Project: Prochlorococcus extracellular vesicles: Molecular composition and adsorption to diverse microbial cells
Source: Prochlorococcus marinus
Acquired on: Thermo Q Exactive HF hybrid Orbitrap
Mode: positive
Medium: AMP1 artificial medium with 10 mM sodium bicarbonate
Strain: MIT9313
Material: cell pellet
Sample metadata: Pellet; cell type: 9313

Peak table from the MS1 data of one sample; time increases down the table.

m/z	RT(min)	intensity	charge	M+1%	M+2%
208.039	11.61	9.3e4	-	-	-
140.021	11.61	8.4e4	-	-	-
103.051	11.61	8.3e4	-	-	-
183.160	11.61	7.9e4	-	-	-
449.147	11.61	7.8e4	-	-	-
460.032	11.61	7.5e4	-	-	-
231.983	11.61	6.6e4	-	-	-
396.037	11.63	1.6e5	-	-	-
526.030	11.63	1.4e5	1	42	-
196.017	11.63	1.4e5	-	-	-
241.019	11.63	1.3e5	-	-	-
655.088	11.63	1.2e5	-	-	-
157.097	11.63	8.5e4	-	-	-
181.052	11.63	8.1e4	-	-	-
126.041	11.63	8.0e4	-	-	-
140.004	11.63	8.0e4	-	-	-
398.069	11.63	7.1e4	-	-	-
150.077	11.63	6.9e4	-	-	-
152.039	11.63	6.8e4	-	-	-
137.071	11.64	1.1e5	-	-	-
88.087	11.64	8.8e4	-	-	-
127.098	11.64	8.6e4	-	-	-
141.007	11.64	8.4e4	-	-	-
113.108	11.64	7.1e4	-	-	-
94.546	11.66	2.1e5	-	-	-
156.014	11.66	1.5e5	-	-	-
186.124	11.66	1.3e5	-	-	-
164.093	11.66	1.2e5	-	-	-
100.040	11.66	1.1e5	-	-	-
287.171	11.66	1.1e5	-	-	-
124.051	11.66	1.0e5	-	-	-
183.071	11.66	9.8e4	-	-	-
177.114	11.66	9.7e4	-	-	-
273.148	11.66	9.0e4	-	-	-
112.076	11.66	8.1e4	-	-	-
181.048	11.66	7.5e4	-	-	-
223.977	11.66	7.5e4	-	-	-
217.129	11.67	3.6e5	-	-	-
511.162	11.67	2.6e5	-	-	-
155.093	11.67	9.5e4	-	-	-
